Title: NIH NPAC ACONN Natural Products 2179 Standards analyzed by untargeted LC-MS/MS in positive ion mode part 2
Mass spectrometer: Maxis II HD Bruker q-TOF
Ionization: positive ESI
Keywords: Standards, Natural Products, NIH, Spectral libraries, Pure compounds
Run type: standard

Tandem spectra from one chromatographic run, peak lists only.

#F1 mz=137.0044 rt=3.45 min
77.9862 8
86.0033 29
86.0659 4
86.9935 40
87.9244 3
94.0429 5
95.0094 100
95.9991 68
97.0045 7
99.0078 6
100.0080 3
104.0160 41
107.9890 6
109.9582 4
110.9970 5
116.0064 16
118.9479 4
125.0097 6

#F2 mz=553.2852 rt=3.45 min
83.0497 11
131.0055 11
135.0846 11
154.9892 10
158.8003 14
181.9781 9
207.0871 9
222.1340 10
234.1513 9
335.1634 34
339.2141 14
419.0289 10
420.9801 9
434.8247 13
437.2289 100
438.2324 24
473.1870 9
553.2840 29

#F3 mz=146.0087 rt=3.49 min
70.9592 14
72.9447 29
77.9838 20
86.0013 21
86.9976 38
89.0002 19
90.9494 19
95.0085 81
95.9960 61
100.9323 13
104.0158 100
108.9612 17
118.9467 24
134.9229 17
135.9207 19
136.9314 20
136.9648 14

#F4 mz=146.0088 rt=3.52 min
71.9288 31
72.9366 23
76.9976 35
77.9942 24
80.0702 22
86.9885 71
88.0021 33
88.9452 25
91.0554 31
95.0096 100
102.9529 23
104.0013 75
104.0125 78
105.0162 26
109.9892 24
116.0079 42
122.9261 28
128.9695 31

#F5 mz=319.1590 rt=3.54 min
84.9591 100
102.9723 16
119.0875 7
120.9822 12
128.0645 12
143.0893 10
152.9916 20
156.0950 20
163.0769 9
172.0547 9
177.0413 7
180.9846 83
183.0905 7
198.9948 33
200.0006 11
227.1100 8
230.0740 8
240.9880 22

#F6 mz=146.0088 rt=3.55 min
69.9783 23
72.9331 21
74.0113 30
80.9895 18
86.9691 33
86.9932 24
90.9464 91
95.0084 100
95.0593 42
96.0006 51
104.0147 22
123.0208 22
135.9270 23

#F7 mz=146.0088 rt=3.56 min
70.9755 34
76.9778 16
77.9839 10
86.0050 29
95.0084 100
102.0329 18
104.0159 60
106.9993 23
108.0085 20
108.9810 10
116.0055 19
121.9661 16
123.9894 8
125.9630 16
129.0406 12
134.9208 10

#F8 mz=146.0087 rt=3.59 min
70.9573 17
76.9968 22
77.9869 48
84.9379 24
86.0034 31
86.9959 87
88.9660 41
95.0094 100
95.9962 52
97.0048 25
99.0071 29
99.1351 39
104.0158 41
116.0090 42
116.9847 44
116.9986 67
132.9249 22
134.9182 12

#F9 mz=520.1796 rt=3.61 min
193.0311 3
232.0551 4
244.0520 8
272.0866 9
288.0506 4
298.1135 4
339.2220 5
344.1096 3
403.1191 4
419.1696 5
432.1586 100
433.1615 21
434.1551 8
435.1398 7
442.1865 6
478.1612 9
479.1733 5
520.1777 16

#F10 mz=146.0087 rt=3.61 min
86.9937 49
90.9459 22
95.0105 100
95.9988 95
96.8979 16
99.0081 28
106.9794 24
116.0078 56
116.9101 13

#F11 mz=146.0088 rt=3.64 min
72.9368 12
86.9920 46
87.9985 22
95.0077 100
99.9332 12
102.1114 5
104.0172 25
108.0117 16
125.0149 54
137.9337 15

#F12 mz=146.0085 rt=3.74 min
77.0005 12
77.9881 15
80.9923 9
86.0020 27
86.9922 49
87.9001 5
88.9824 7
94.9377 5
95.0094 100
95.9983 50
104.0163 23
107.0145 11
108.9584 12
116.0088 14
134.9205 6
138.9742 9
